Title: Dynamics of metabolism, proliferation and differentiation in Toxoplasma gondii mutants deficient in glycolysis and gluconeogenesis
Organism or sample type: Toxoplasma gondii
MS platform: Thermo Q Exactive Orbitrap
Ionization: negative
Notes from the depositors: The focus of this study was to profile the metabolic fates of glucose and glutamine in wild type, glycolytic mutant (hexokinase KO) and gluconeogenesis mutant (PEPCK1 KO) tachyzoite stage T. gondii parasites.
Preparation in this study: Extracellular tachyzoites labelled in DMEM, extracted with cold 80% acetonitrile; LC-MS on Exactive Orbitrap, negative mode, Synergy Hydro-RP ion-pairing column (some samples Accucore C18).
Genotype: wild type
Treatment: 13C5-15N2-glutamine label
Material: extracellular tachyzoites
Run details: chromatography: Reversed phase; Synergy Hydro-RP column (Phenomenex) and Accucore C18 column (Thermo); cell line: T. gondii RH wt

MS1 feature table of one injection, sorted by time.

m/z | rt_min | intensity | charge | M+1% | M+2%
232.932 | 15.62 | 4.1e4 | - | - | -
272.078 | 15.62 | 3.6e4 | - | - | -
244.985 | 15.62 | 3.4e4 | - | - | -
325.275 | 15.63 | 1.3e5 | - | - | -
333.136 | 15.63 | 8.0e4 | - | - | -
215.868 | 15.63 | 4.6e4 | - | - | -
490.148 | 15.63 | 3.9e5 | - | - | -
157.862 | 15.63 | 6.2e4 | - | - | -
493.301 | 15.63 | 4.5e4 | - | - | -
518.238 | 15.63 | 4.3e4 | - | - | -
278.140 | 15.64 | 3.8e5 | 1 | 17 | -
266.152 | 15.64 | 3.0e5 | - | - | -
167.070 | 15.65 | 3.5e4 | - | - | -
237.091 | 15.66 | 2.5e5 | - | - | -
526.315 | 15.66 | 5.7e4 | - | - | -
594.282 | 15.66 | 4.2e4 | - | - | -
723.499 | 15.66 | 4.0e4 | - | - | -
578.303 | 15.66 | 7.0e4 | - | - | -
327.282 | 15.66 | 4.6e4 | - | - | -
656.319 | 15.66 | 4.5e4 | - | - | -
198.808 | 15.66 | 3.9e4 | - | - | -
491.151 | 15.66 | 1.0e5 | - | - | -
701.558 | 15.66 | 4.1e4 | - | - | -
488.151 | 15.67 | 3.7e5 | 1 | 33 | -
852.575 | 15.67 | 8.0e4 | - | - | -
879.596 | 15.67 | 5.1e4 | - | - | -
673.482 | 15.67 | 4.3e4 | - | - | -
858.470 | 15.67 | 3.8e4 | - | - | -
492.145 | 15.67 | 1.2e5 | - | - | -
780.491 | 15.67 | 1.1e5 | 1 | 51 | -
521.186 | 15.67 | 6.3e4 | - | - | -
454.166 | 15.67 | 5.3e4 | - | - | -
463.355 | 15.67 | 4.3e4 | - | - | -
478.295 | 15.67 | 4.0e4 | - | - | -
838.547 | 15.67 | 3.9e4 | - | - | -
253.181 | 15.67 | 3.4e4 | - | - | -
549.217 | 15.67 | 3.4e4 | - | - | -
564.332 | 15.68 | 2.6e5 | - | - | -
751.539 | 15.68 | 5.8e4 | - | - | -
554.383 | 15.68 | 5.2e4 | - | - | -
